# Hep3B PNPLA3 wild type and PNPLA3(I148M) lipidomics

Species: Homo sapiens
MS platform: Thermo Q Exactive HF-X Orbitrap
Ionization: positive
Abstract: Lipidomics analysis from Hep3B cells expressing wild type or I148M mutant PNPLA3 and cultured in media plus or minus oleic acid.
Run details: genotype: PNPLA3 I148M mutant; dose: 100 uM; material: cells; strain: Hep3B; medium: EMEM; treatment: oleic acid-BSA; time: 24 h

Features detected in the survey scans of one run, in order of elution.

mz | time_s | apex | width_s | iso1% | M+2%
784.651 | 689 | 4.8e6 | 7 | - | -
1568.166 | 689 | 3.8e6 | 12 | 99 | 50
778.199 | 689 | 3.0e6 | 12 | - | -
784.694 | 689 | 2.0e6 | 10 | - | -
1576.122 | 689 | 1.8e6 | 16 | 108 | -
779.190 | 689 | 1.7e6 | 14 | - | -
792.064 | 689 | 1.5e6 | 13 | - | -
1521.092 | 689 | 1.1e6 | 13 | 69 | -
282.279 | 689 | 8.8e5 | 20 | - | -
723.510 | 690 | 3.8e6 | 12 | 55 | -
576.507 | 690 | 2.8e6 | 11 | - | -
738.505 | 690 | 1.6e6 | 8 | - | -
731.605 | 691 | 2.8e6 | 12 | - | -
822.540 | 691 | 2.0e6 | 12 | 53 | -
716.550 | 691 | 1.7e6 | 9 | - | -
1476.093 | 691 | 9.8e5 | 7 | - | -
717.627 | 691 | 8.7e5 | 6 | - | -
791.047 | 692 | 3.3e6 | 12 | - | -
764.716 | 692 | 2.3e6 | 7 | - | -
863.563 | 692 | 1.5e6 | 8 | - | -
1534.096 | 692 | 1.3e6 | 9 | - | -
784.191 | 692 | 1.0e6 | 10 | - | -
880.590 | 693 | 3.1e6 | 7 | 65 | -
828.622 | 693 | 1.8e6 | 15 | 51 | -
797.529 | 693 | 1.7e6 | 11 | 53 | -
1596.120 | 693 | 1.3e6 | 14 | - | -
1557.091 | 693 | 9.3e5 | 5 | - | -
1600.082 | 693 | 1.4e6 | 9 | - | -
1559.120 | 693 | 1.3e6 | 8 | - | -
1587.083 | 693 | 6.9e5 | 7 | 133 | -
790.580 | 694 | 3.0e6 | 12 | - | -
1530.070 | 694 | 2.3e6 | 10 | 67 | -
834.528 | 694 | 2.2e6 | 12 | 70 | -
785.504 | 694 | 2.1e6 | 14 | - | -
756.550 | 694 | 1.6e6 | 23 | 52 | -
1624.078 | 694 | 1.1e6 | 10 | 100 | 97
564.535 | 694 | 6.8e5 | 7 | - | -
775.548 | 695 | 5.6e6 | 15 | 43 | 15
1527.119 | 695 | 4.0e6 | 9 | 40 | -
1484.067 | 695 | 4.0e6 | 6 | 89 | 43
